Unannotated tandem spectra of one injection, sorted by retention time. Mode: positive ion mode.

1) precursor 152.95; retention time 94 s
97.96 (100)  116.93 (88)  134.94 (88)  70.08 (71)  133.98 (71)
88.46 (63)  152.95 (54)  102.22 (32)  121.21 (8)

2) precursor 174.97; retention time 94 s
174.97 (100)  138.95 (74)  120.95 (65)  156.96 (55)  138.97 (38)
133.98 (35)  124.97 (30)  139.95 (27)  97.96 (25)  152.95 (21)
72.56 (19)  136.95 (19)  122.95 (18)  104.91 (18)

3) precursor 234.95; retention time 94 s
234.96 (100)  216.94 (40)  133.97 (39)  198.93 (38)  232.93 (36)
180.92 (33)  175.99 (32)  138.96 (30)  208.92 (28)  182.90 (27)
130.96 (27)  187.94 (26)  160.91 (25)  234.99 (25)

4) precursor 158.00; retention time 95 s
124.97 (100)  97.96 (93)  115.97 (89)  106.96 (83)  133.98 (65)
137.96 (57)  142.98 (55)  134.47 (49)  134.98 (48)  147.47 (47)
88.95 (46)  55.70 (42)  134.94 (42)  122.94 (41)

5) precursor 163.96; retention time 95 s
124.97 (100)  142.98 (76)  116.97 (58)  133.98 (57)  58.35 (54)
97.96 (53)  143.48 (53)  115.97 (52)  88.95 (46)  68.66 (45)
138.96 (45)  52.23 (42)  80.72 (40)  107.46 (40)

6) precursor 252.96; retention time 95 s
234.95 (100)  216.94 (45)  198.93 (37)  180.92 (18)  210.40 (17)
200.93 (17)  172.97 (15)  209.97 (13)  177.40 (13)  153.92 (12)
101.66 (12)  138.97 (12)  200.91 (12)  252.96 (12)

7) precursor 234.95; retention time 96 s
234.95 (100)  208.92 (87)  198.93 (62)  218.94 (61)  216.94 (59)
134.94 (57)  104.96 (50)  154.96 (38)  169.94 (35)  179.92 (34)
212.92 (32)  168.92 (31)  177.77 (31)  200.95 (31)

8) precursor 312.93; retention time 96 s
258.90 (100)  276.91 (100)  312.92 (68)  278.90 (46)  260.92 (44)
295.92 (44)  203.42 (37)  276.94 (37)  294.92 (37)  225.91 (35)
300.40 (34)  162.93 (33)  220.90 (31)  254.87 (30)

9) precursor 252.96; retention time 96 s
234.95 (100)  216.94 (70)  198.93 (66)  252.95 (44)  217.93 (36)
221.05 (27)  88.89 (26)  217.98 (25)  137.21 (24)  180.92 (23)
45.41 (23)  146.30 (22)  163.29 (22)  201.45 (22)

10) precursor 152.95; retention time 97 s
116.93 (100)  76.09 (54)  91.06 (47)  134.94 (45)  46.14 (40)
152.95 (40)

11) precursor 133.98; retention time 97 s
133.99 (100)  88.96 (67)  79.73 (58)  97.96 (58)  99.53 (55)
115.98 (52)  121.94 (40)  116.93 (34)  120.96 (32)

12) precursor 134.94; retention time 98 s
124.97 (100)  106.96 (53)  107.47 (49)  97.96 (43)  93.19 (41)
116.93 (41)  134.95 (37)

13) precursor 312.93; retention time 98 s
276.91 (100)  294.91 (47)  295.91 (42)  248.48 (35)  252.93 (34)
237.82 (27)  237.91 (27)  172.33 (27)  251.90 (27)  252.62 (27)
269.91 (26)  149.50 (26)  195.64 (26)  251.83 (25)

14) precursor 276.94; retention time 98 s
234.95 (100)  252.96 (68)  116.93 (63)  198.93 (59)  201.94 (55)
216.94 (55)  134.97 (52)  133.58 (48)  240.43 (48)  181.95 (44)
136.94 (43)  168.93 (43)  209.93 (43)  217.72 (42)

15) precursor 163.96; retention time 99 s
134.94 (100)  115.97 (57)  88.95 (35)  146.97 (30)  133.98 (30)
124.84 (29)  134.48 (29)  142.99 (29)  106.49 (28)  124.07 (26)
124.97 (26)  138.04 (26)  134.97 (26)  137.96 (24)

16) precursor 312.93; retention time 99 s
258.90 (100)  295.91 (77)  276.91 (56)  294.91 (49)  215.88 (35)
261.92 (35)  286.90 (35)  99.41 (34)  223.43 (34)  231.88 (33)
252.91 (31)  170.00 (30)  252.41 (30)  242.92 (29)

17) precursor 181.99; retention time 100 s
133.98 (100)  115.97 (62)  142.99 (50)  106.96 (45)  134.49 (32)
124.98 (27)  94.26 (25)  88.95 (23)  97.95 (22)  127.94 (22)
61.67 (21)  136.99 (20)  174.98 (19)  118.98 (18)

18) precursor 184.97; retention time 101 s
133.98 (100)  47.04 (56)  115.97 (48)  88.95 (46)  142.98 (44)
138.97 (36)  93.52 (32)  134.98 (31)  154.96 (30)  124.97 (29)
120.96 (28)  134.49 (24)  93.15 (24)  172.97 (23)

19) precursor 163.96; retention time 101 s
133.98 (100)  115.97 (91)  106.96 (81)  124.97 (79)  98.96 (64)
88.95 (60)  45.12 (57)  125.47 (56)  128.95 (50)  143.98 (50)
97.95 (48)  142.99 (45)  133.95 (40)  124.99 (39)

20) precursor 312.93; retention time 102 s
294.92 (100)  276.91 (56)  248.07 (35)  276.54 (30)  245.86 (30)
158.93 (28)  288.93 (27)  276.95 (26)  183.73 (25)  202.03 (25)
236.87 (25)  174.90 (25)  264.91 (25)  211.87 (23)

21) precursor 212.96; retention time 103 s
115.97 (100)  106.96 (65)  156.97 (50)  194.91 (47)  155.96 (43)
172.98 (41)  200.95 (40)  142.99 (40)  169.97 (38)  173.97 (38)
107.97 (37)  125.97 (37)  89.45 (36)  125.47 (36)

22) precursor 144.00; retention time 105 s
124.97 (100)  133.98 (67)  102.96 (66)  99.27 (63)  125.97 (60)
117.93 (52)  113.84 (40)  120.94 (23)  134.95 (22)

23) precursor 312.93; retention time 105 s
294.92 (100)  276.91 (44)  272.44 (38)  278.92 (34)  295.93 (33)
258.90 (32)  271.92 (29)  245.90 (25)  52.24 (24)  180.93 (24)
300.91 (24)  257.88 (24)  312.92 (23)  225.90 (23)

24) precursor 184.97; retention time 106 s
133.98 (100)  158.97 (80)  115.97 (74)  106.96 (70)  97.96 (69)
143.99 (67)  142.98 (58)  88.95 (57)  125.48 (57)  111.96 (56)
84.22 (55)  98.95 (54)  138.95 (54)  98.46 (53)

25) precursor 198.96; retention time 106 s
156.96 (100)  140.96 (71)  138.95 (63)  157.96 (54)  174.98 (38)
174.97 (37)  120.95 (32)  130.62 (32)  136.46 (31)  120.66 (28)
109.41 (28)  153.95 (27)  131.97 (27)  141.97 (27)

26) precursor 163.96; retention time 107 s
124.97 (100)  142.99 (69)  97.96 (61)  125.97 (44)  120.97 (43)
89.96 (35)  92.56 (35)  116.93 (35)  133.97 (35)  50.99 (34)
122.96 (34)  106.97 (33)  138.95 (33)  161.47 (33)

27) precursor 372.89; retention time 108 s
354.89 (100)  337.88 (83)  116.33 (71)  320.81 (68)  336.87 (68)
231.40 (63)  294.37 (63)  320.86 (63)  304.90 (58)  319.88 (57)
335.87 (57)  354.93 (57)  276.51 (56)  272.92 (53)

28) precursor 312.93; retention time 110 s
276.91 (100)  312.93 (77)  294.92 (51)  281.45 (45)  259.90 (40)
194.92 (35)  214.93 (35)  214.42 (33)  261.91 (32)  269.92 (32)
221.37 (31)  149.26 (31)  140.77 (30)  149.96 (30)

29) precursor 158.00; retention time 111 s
106.96 (100)  133.98 (87)  135.97 (50)  97.96 (47)  142.98 (41)
98.96 (40)  152.95 (40)  157.97 (40)  89.45 (39)  116.94 (35)
125.97 (35)  134.94 (34)  115.97 (33)  107.97 (33)

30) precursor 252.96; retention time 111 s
234.95 (100)  216.94 (84)  198.93 (65)  200.92 (36)  183.91 (34)
218.94 (27)  252.95 (25)  180.92 (23)  86.00 (18)  196.91 (17)
177.96 (16)  194.93 (16)  206.93 (16)  202.94 (15)

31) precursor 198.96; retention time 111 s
156.96 (100)  140.95 (59)  176.98 (50)  156.98 (45)  138.95 (43)
134.95 (37)  120.95 (29)  158.97 (29)  174.97 (28)  122.95 (25)
139.99 (22)  131.97 (20)  175.98 (20)  192.99 (19)

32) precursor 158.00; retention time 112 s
133.98 (100)  142.99 (73)  134.94 (62)  120.94 (54)  97.96 (52)
116.98 (48)  134.97 (48)  88.95 (47)  81.98 (40)  116.93 (40)
108.96 (38)  135.97 (34)  89.45 (34)  118.96 (31)

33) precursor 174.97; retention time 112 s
174.97 (100)  138.95 (93)  156.96 (62)  133.98 (48)  134.94 (44)
97.96 (40)  120.95 (40)  134.98 (34)  135.98 (31)  120.92 (30)
125.42 (30)  156.99 (29)  124.98 (27)  125.98 (27)

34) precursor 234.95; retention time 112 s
198.93 (100)  234.95 (55)  180.92 (52)  128.93 (36)  191.94 (33)
109.46 (31)  155.49 (31)  140.95 (29)  150.91 (29)  216.94 (26)
216.92 (25)  183.03 (24)  128.11 (23)  152.64 (23)

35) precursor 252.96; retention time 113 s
234.95 (100)  198.93 (74)  217.94 (40)  216.94 (37)  200.93 (24)
217.85 (24)  235.96 (24)  235.93 (23)  167.82 (22)  188.93 (21)
241.92 (21)  95.85 (20)  146.45 (20)  195.41 (20)

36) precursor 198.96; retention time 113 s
138.95 (100)  139.95 (48)  174.97 (48)  140.96 (44)  156.96 (41)
120.95 (35)  192.98 (29)  117.26 (26)  158.97 (25)  47.23 (23)
80.65 (23)  152.95 (23)  176.98 (22)  178.89 (22)

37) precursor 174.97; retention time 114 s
156.96 (100)  174.98 (52)  138.95 (38)  120.94 (27)  122.95 (26)
134.94 (25)  116.93 (21)  158.97 (18)  115.97 (18)  117.49 (16)
92.95 (15)  87.91 (14)  88.95 (14)  133.98 (14)

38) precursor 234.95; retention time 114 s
234.95 (100)  216.93 (39)  63.18 (31)  159.97 (31)  198.79 (31)
63.36 (29)  120.95 (28)  166.96 (25)  182.93 (24)  186.94 (23)
210.94 (23)  156.99 (22)  164.91 (22)  178.92 (22)

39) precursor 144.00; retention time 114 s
120.94 (100)  97.96 (65)  133.99 (61)  125.47 (51)  124.97 (41)
89.95 (39)  134.46 (39)  116.94 (36)  115.97 (31)  134.94 (26)

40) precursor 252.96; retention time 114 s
234.95 (100)  216.94 (71)  198.93 (56)  252.96 (46)  236.95 (37)
199.93 (34)  244.42 (24)  198.98 (23)  235.97 (23)  208.92 (23)
171.40 (22)  159.75 (21)  207.90 (21)  177.89 (21)

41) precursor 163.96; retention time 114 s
124.98 (100)  133.98 (98)  142.98 (94)  154.96 (79)  134.48 (65)
136.07 (58)  125.47 (57)  143.98 (55)  116.96 (54)  163.96 (51)
143.01 (49)  134.94 (48)  106.96 (47)  88.95 (41)

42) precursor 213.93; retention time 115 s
124.97 (100)  133.98 (90)  107.46 (65)  174.98 (62)  133.92 (53)
115.97 (50)  142.98 (49)  193.96 (49)  88.96 (46)  96.29 (46)
117.47 (45)  125.97 (42)  89.46 (41)  106.96 (41)

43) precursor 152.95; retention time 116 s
134.94 (100)  91.95 (65)  116.93 (50)  115.00 (43)  136.95 (40)
85.03 (39)  111.00 (35)  152.95 (26)

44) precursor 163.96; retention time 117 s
133.98 (100)  88.95 (90)  89.45 (65)  124.97 (60)  124.01 (54)
97.95 (52)  145.94 (50)  69.21 (49)  98.96 (47)  142.98 (45)
116.93 (44)  120.96 (44)  79.98 (42)  142.95 (38)

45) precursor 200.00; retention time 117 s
174.98 (100)  120.95 (84)  138.95 (78)  176.98 (69)  140.96 (46)
114.17 (42)  121.95 (41)  156.97 (40)  134.94 (39)  159.94 (38)
175.97 (38)  47.26 (38)  186.95 (38)  162.94 (36)

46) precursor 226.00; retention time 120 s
184.96 (100)  120.95 (87)  138.96 (59)  116.94 (54)  155.98 (54)
191.94 (52)  127.92 (49)  153.93 (45)  166.96 (45)  156.98 (44)
211.93 (44)  123.95 (42)  213.93 (38)  145.98 (37)

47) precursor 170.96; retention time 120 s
134.94 (100)  115.97 (54)  116.93 (54)  142.98 (51)  56.18 (49)
133.98 (49)  106.96 (47)  116.95 (45)  152.95 (43)  119.58 (42)
120.94 (35)  105.94 (26)  56.27 (13)  134.61 (11)

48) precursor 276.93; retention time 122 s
234.95 (100)  198.93 (75)  198.96 (39)  132.91 (37)  232.95 (37)
201.93 (35)  254.95 (33)  230.95 (32)  69.80 (31)  256.89 (31)
134.94 (30)  200.95 (29)  237.95 (29)  170.96 (28)

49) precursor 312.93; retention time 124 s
294.92 (100)  276.91 (97)  312.94 (75)  296.90 (60)  292.89 (58)
236.40 (43)  286.93 (40)  251.92 (37)  272.42 (36)  245.90 (36)
261.06 (32)  199.39 (32)  224.82 (31)  291.89 (31)

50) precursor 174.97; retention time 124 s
138.95 (100)  174.97 (67)  157.96 (59)  140.96 (49)  158.97 (48)
133.98 (43)  124.98 (41)  120.95 (40)  116.93 (39)  156.96 (37)
88.96 (34)  64.25 (31)  93.91 (30)  150.96 (29)

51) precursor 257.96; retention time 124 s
216.92 (100)  183.41 (67)  191.70 (60)  213.92 (53)  214.96 (53)
218.52 (53)  234.94 (53)  115.96 (50)  98.91 (49)  194.90 (49)
223.93 (49)  115.01 (46)  234.82 (45)  100.89 (41)

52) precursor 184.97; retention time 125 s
133.98 (100)  164.47 (35)  104.96 (31)  116.47 (31)  134.97 (28)
97.96 (28)  99.95 (28)  120.95 (28)  134.95 (28)  163.96 (27)
136.94 (26)  160.97 (26)  124.98 (25)  57.88 (24)

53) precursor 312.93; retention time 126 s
276.90 (100)  258.89 (92)  294.92 (68)  296.92 (62)  269.93 (56)
205.92 (50)  81.45 (47)  227.40 (43)  254.88 (42)  188.02 (40)
87.85 (39)  268.96 (37)  273.88 (37)  183.74 (36)

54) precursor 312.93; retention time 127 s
294.92 (100)  276.91 (71)  296.92 (42)  217.88 (29)  312.93 (29)
271.43 (27)  139.27 (26)  194.44 (23)  269.92 (23)  230.93 (22)
286.90 (22)  149.01 (21)  263.90 (21)  278.91 (21)

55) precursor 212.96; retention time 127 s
133.98 (100)  142.98 (99)  106.96 (60)  124.97 (55)  115.97 (53)
83.38 (37)  155.94 (36)  97.75 (33)  124.99 (33)  125.48 (33)
152.95 (32)  56.19 (31)  64.95 (31)  116.46 (30)

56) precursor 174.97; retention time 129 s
156.96 (100)  138.95 (92)  174.97 (53)  157.97 (40)  133.98 (37)
49.65 (33)  140.96 (32)  124.97 (32)  115.97 (28)  145.43 (27)
71.26 (25)  120.94 (25)  136.95 (24)  121.53 (24)

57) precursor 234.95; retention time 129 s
218.93 (100)  198.91 (81)  216.94 (64)  200.93 (56)  213.43 (50)
156.97 (48)  203.96 (47)  198.93 (45)  199.91 (45)  214.43 (45)
201.91 (44)  150.91 (44)  177.90 (44)  157.82 (43)

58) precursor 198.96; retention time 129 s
156.96 (100)  174.97 (77)  138.97 (71)  138.95 (49)  157.97 (34)
158.97 (27)  175.97 (24)  146.95 (24)  136.96 (23)  116.94 (22)
87.93 (22)  131.94 (22)  98.93 (20)  192.98 (20)

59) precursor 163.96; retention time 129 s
142.98 (100)  124.97 (91)  133.98 (61)  120.95 (60)  154.97 (57)
126.97 (54)  88.96 (52)  157.06 (51)  134.48 (50)  156.98 (50)
136.95 (48)  106.96 (46)  134.94 (46)  105.43 (39)

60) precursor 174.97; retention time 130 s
174.97 (100)  156.96 (49)  158.97 (39)  120.95 (37)  138.95 (37)
133.98 (31)  107.96 (20)  104.95 (19)  116.93 (18)  124.98 (18)
125.48 (17)  127.93 (16)  93.50 (15)  98.96 (15)

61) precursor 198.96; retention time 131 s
156.96 (100)  174.97 (94)  138.96 (31)  158.97 (31)  120.95 (21)
193.99 (19)  140.96 (18)  104.02 (18)  157.86 (18)  156.93 (17)
101.87 (17)  116.93 (17)  139.96 (17)  176.98 (16)

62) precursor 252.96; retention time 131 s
198.93 (100)  234.95 (88)  216.94 (55)  180.92 (34)  252.96 (29)
134.94 (22)  185.93 (21)  199.93 (19)  208.92 (18)  236.96 (16)
166.92 (14)  62.90 (13)  82.81 (13)  134.80 (13)

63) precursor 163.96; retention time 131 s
142.98 (100)  115.96 (79)  133.98 (57)  124.97 (52)  134.48 (42)
127.94 (38)  152.95 (35)  153.20 (35)  135.97 (34)  97.96 (32)
107.47 (32)  88.95 (31)  106.96 (31)  152.97 (31)

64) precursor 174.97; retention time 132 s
156.96 (100)  174.97 (64)  138.95 (62)  115.97 (41)  140.96 (31)
120.95 (30)  124.97 (29)  142.99 (29)  134.48 (28)  158.97 (19)
147.00 (18)  74.39 (18)  152.96 (16)  116.97 (16)

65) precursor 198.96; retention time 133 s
138.95 (100)  174.97 (78)  156.96 (48)  140.97 (46)  176.98 (42)
158.97 (38)  134.94 (36)  122.94 (34)  162.92 (29)  135.94 (27)
150.95 (27)  46.51 (24)  60.86 (24)  120.96 (24)

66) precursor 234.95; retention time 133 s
234.95 (100)  208.93 (70)  54.14 (56)  64.59 (54)  186.93 (49)
216.94 (49)  97.96 (47)  217.95 (46)  186.90 (46)  177.89 (45)
184.97 (45)  171.93 (44)  214.44 (42)  161.96 (41)

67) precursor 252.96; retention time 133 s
234.95 (100)  198.93 (69)  216.94 (60)  252.97 (29)  180.92 (23)
208.93 (18)  234.82 (16)  137.91 (15)  203.98 (15)  162.66 (15)
146.45 (15)  125.30 (14)  207.07 (14)  210.29 (14)

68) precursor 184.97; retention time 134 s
142.98 (100)  124.97 (97)  133.98 (67)  115.97 (58)  97.96 (40)
98.46 (39)  127.94 (38)  154.96 (38)  144.98 (37)  134.94 (36)
170.96 (33)  59.25 (32)  72.98 (31)  104.96 (31)

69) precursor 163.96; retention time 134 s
142.98 (100)  88.95 (51)  97.96 (42)  134.48 (42)  116.97 (40)
143.99 (40)  163.96 (40)  65.35 (38)  120.96 (37)  134.95 (37)
85.77 (36)  134.08 (36)  106.96 (35)  115.97 (33)

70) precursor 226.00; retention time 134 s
156.97 (100)  184.97 (83)  122.95 (82)  138.96 (61)  146.97 (59)
68.84 (58)  176.98 (55)  120.96 (52)  136.82 (52)  208.93 (51)
107.09 (48)  116.97 (47)  161.98 (47)  130.00 (41)

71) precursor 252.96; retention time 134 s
198.93 (100)  234.95 (93)  216.94 (52)  252.95 (36)  200.93 (29)
138.96 (26)  236.94 (26)  235.95 (25)  146.46 (19)  155.97 (19)
180.92 (18)  132.91 (18)  239.94 (18)  114.19 (16)

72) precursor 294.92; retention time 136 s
294.91 (100)  227.89 (58)  267.92 (58)  191.38 (57)  198.93 (56)
216.94 (52)  214.92 (51)  251.92 (49)  278.91 (49)  292.91 (48)
290.89 (45)  157.11 (40)  272.92 (40)  47.88 (37)

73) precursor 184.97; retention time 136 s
133.98 (100)  124.97 (93)  88.95 (55)  115.97 (53)  134.94 (39)
103.56 (38)  134.96 (38)  121.60 (36)  93.17 (35)  55.21 (33)
143.49 (33)  134.48 (31)  97.96 (31)  71.63 (30)

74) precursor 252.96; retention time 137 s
234.95 (100)  198.93 (99)  216.94 (70)  236.95 (44)  180.92 (40)
218.93 (33)  208.93 (30)  129.97 (24)  174.89 (21)  51.43 (21)
197.93 (21)  119.75 (21)  131.66 (20)  127.74 (20)

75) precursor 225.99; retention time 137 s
120.95 (100)  188.95 (60)  184.98 (57)  104.97 (53)  174.99 (51)
146.91 (50)  158.99 (47)  95.47 (45)  88.43 (44)  164.93 (43)
142.42 (41)  138.96 (40)  157.46 (37)  209.93 (37)

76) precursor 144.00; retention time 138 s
133.98 (100)  124.97 (87)  125.97 (33)  49.08 (31)  50.85 (30)
116.93 (27)  115.97 (22)  91.23 (4)

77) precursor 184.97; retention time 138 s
142.98 (100)  124.97 (88)  88.95 (72)  134.94 (60)  133.98 (58)
115.96 (39)  136.95 (38)  97.95 (34)  116.48 (33)  147.97 (33)
155.96 (33)  144.98 (31)  106.96 (29)  97.84 (28)

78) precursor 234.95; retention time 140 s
198.93 (100)  216.94 (80)  234.95 (51)  180.92 (37)  208.92 (30)
120.95 (29)  85.28 (28)  132.90 (26)  78.22 (23)  156.99 (22)
210.92 (22)  230.93 (22)  150.92 (20)  166.93 (20)

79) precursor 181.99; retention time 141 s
134.94 (100)  142.99 (100)  97.96 (77)  133.98 (76)  115.97 (69)
106.96 (65)  124.97 (65)  163.96 (47)  116.93 (43)  134.29 (42)
108.80 (41)  95.97 (41)  136.94 (40)  88.95 (39)

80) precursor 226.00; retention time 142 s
138.96 (100)  122.97 (97)  174.98 (80)  120.96 (73)  153.45 (63)
123.13 (62)  156.97 (61)  193.95 (61)  192.98 (54)  139.15 (52)
128.94 (51)  149.90 (50)  152.95 (49)  177.53 (46)

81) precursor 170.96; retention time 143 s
116.93 (100)  134.94 (71)  133.98 (55)  152.95 (51)  115.96 (43)
88.95 (43)  163.96 (42)  97.96 (35)  164.46 (35)  98.96 (32)
66.84 (28)  134.98 (27)  156.48 (26)  170.96 (26)

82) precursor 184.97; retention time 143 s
115.97 (100)  142.98 (93)  174.97 (89)  133.98 (86)  124.98 (85)
134.98 (73)  97.96 (68)  134.48 (63)  125.00 (62)  106.96 (59)
135.98 (59)  156.99 (52)  145.95 (51)  116.99 (50)

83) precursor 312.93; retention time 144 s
294.92 (100)  276.90 (52)  258.89 (47)  134.55 (45)  206.88 (44)
224.90 (43)  251.90 (38)  114.48 (37)  269.93 (37)  278.91 (35)
216.88 (33)  120.89 (33)  296.92 (33)  134.96 (32)

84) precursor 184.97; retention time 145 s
115.97 (100)  133.98 (59)  88.95 (41)  124.97 (34)  137.94 (33)
120.95 (33)  163.96 (32)  164.96 (31)  165.46 (31)  98.46 (31)
152.95 (29)  117.95 (29)  164.94 (29)  172.97 (29)

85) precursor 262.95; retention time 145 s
200.92 (100)  216.94 (72)  186.93 (67)  234.95 (66)  194.46 (61)
218.95 (48)  245.89 (48)  182.98 (45)  193.94 (45)  160.99 (43)
82.93 (42)  102.97 (40)  198.93 (40)  226.92 (39)

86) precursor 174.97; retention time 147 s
174.97 (100)  156.96 (66)  138.95 (34)  124.98 (28)  69.58 (27)
142.98 (24)  100.95 (22)  106.99 (22)  158.97 (20)  78.99 (19)
138.97 (18)  139.94 (17)  115.97 (16)  120.95 (15)

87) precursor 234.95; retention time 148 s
234.95 (100)  180.92 (64)  198.93 (47)  216.94 (46)  214.46 (39)
176.90 (36)  187.75 (36)  195.44 (36)  178.92 (35)  166.96 (34)
59.13 (31)  180.94 (31)  191.94 (30)  171.03 (29)

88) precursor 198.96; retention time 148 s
138.95 (100)  156.97 (92)  174.97 (80)  176.97 (61)  157.96 (58)
158.96 (58)  124.97 (51)  122.94 (50)  59.71 (44)  146.96 (44)
96.11 (42)  116.93 (41)  74.79 (39)  79.80 (38)

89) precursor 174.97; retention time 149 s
174.97 (100)  156.96 (43)  138.95 (43)  115.97 (25)  136.94 (24)
120.95 (21)  134.94 (21)  172.96 (20)  88.96 (18)  124.98 (17)
158.96 (16)  133.98 (15)  139.15 (15)  143.48 (15)

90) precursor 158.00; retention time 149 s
133.98 (100)  134.94 (58)  124.97 (54)  142.99 (50)  152.95 (38)
134.97 (30)  95.10 (28)  120.94 (28)  97.99 (27)  106.97 (27)
116.93 (27)  134.48 (27)  115.96 (26)  88.95 (25)

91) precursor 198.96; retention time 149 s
174.97 (100)  138.95 (76)  156.96 (55)  140.96 (33)  152.96 (31)
116.93 (24)  157.96 (23)  158.96 (20)  73.36 (20)  134.94 (19)
180.95 (19)  120.97 (19)  176.98 (19)  49.22 (18)

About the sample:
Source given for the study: Actinomyces
Instrument: maXis
Title: ICBG Stuffs Upload
